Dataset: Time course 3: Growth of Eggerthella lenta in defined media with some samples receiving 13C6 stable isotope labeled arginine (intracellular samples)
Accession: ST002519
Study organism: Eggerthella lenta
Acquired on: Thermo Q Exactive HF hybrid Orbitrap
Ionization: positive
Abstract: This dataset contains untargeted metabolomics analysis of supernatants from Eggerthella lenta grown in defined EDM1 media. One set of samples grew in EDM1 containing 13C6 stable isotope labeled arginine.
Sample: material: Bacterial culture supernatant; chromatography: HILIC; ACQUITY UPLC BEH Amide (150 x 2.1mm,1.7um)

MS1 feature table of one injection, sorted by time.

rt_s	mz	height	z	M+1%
704	115.0842	3.5e4	-	-
704	183.1501	3.0e4	-	-
704	61.0479	2.9e4	-	-
704	165.1026	2.5e4	-	-
704	214.1363	7.0e4	-	-
704	213.9677	5.0e4	-	-
704	146.1370	3.8e4	-	-
704	73.0890	3.1e4	-	-
705	216.0734	5.2e4	-	-
705	117.0911	3.7e4	-	-
705	198.1336	3.0e4	-	-
705	107.0704	1.1e5	-	-
705	274.2741	3.3e4	-	-
705	106.0686	2.8e4	-	-
705	151.0866	2.2e4	-	-
706	231.1029	8.4e4	-	-
706	213.8694	3.8e4	-	-
706	106.0733	2.2e4	-	-
707	214.0637	2.2e5	-	-
707	214.1187	1.2e5	-	-
707	219.0480	5.7e4	-	-
707	198.1940	5.3e4	-	-
707	183.1130	3.5e4	-	-
707	161.0264	3.3e4	-	-
707	105.0448	2.5e5	-	-
707	196.1615	2.2e5	-	-
707	75.0999	1.5e5	-	-
707	214.2108	5.4e4	-	-
707	214.1543	5.2e4	-	-
707	562.8453	4.4e4	-	-
707	89.0420	4.0e4	-	-
707	228.2316	4.0e4	-	-
707	217.0825	3.6e4	-	-
707	584.8590	3.3e4	-	-
707	108.0445	3.1e4	-	-
707	540.8331	2.9e4	-	-
707	144.1385	2.7e4	-	-
707	121.0874	2.6e4	-	-
708	214.9772	1.1e5	-	-
708	103.0543	3.2e4	-	-
708	112.0506	2.8e4	-	-
709	213.9753	4.9e4	-	-
709	150.1278	4.0e4	-	-
709	185.0927	3.0e4	-	-
710	214.3130	4.6e4	-	-
711	214.0603	8.2e4	-	-
711	214.0517	9.0e4	-	-
711	140.9965	7.6e4	-	-
711	214.1395	7.2e4	-	-
713	288.1964	2.9e4	-	-
714	196.2213	5.4e4	-	-
715	97.0397	6.2e4	-	-
715	196.1215	5.3e4	-	-
715	214.1295	1.2e5	-	-
715	214.0531	7.6e4	-	-
715	214.0458	7.5e4	-	-
715	108.0444	2.7e4	-	-
715	153.0659	2.5e4	-	-
715	134.1062	2.3e4	-	-
716	119.0857	8.3e4	-	-
716	159.0265	7.4e4	-	-
716	172.0972	3.1e4	-	-
716	121.0876	2.4e4	-	-
716	142.9914	2.3e4	-	-
717	198.1768	2.0e5	-	-
718	178.1232	2.3e4	-	-
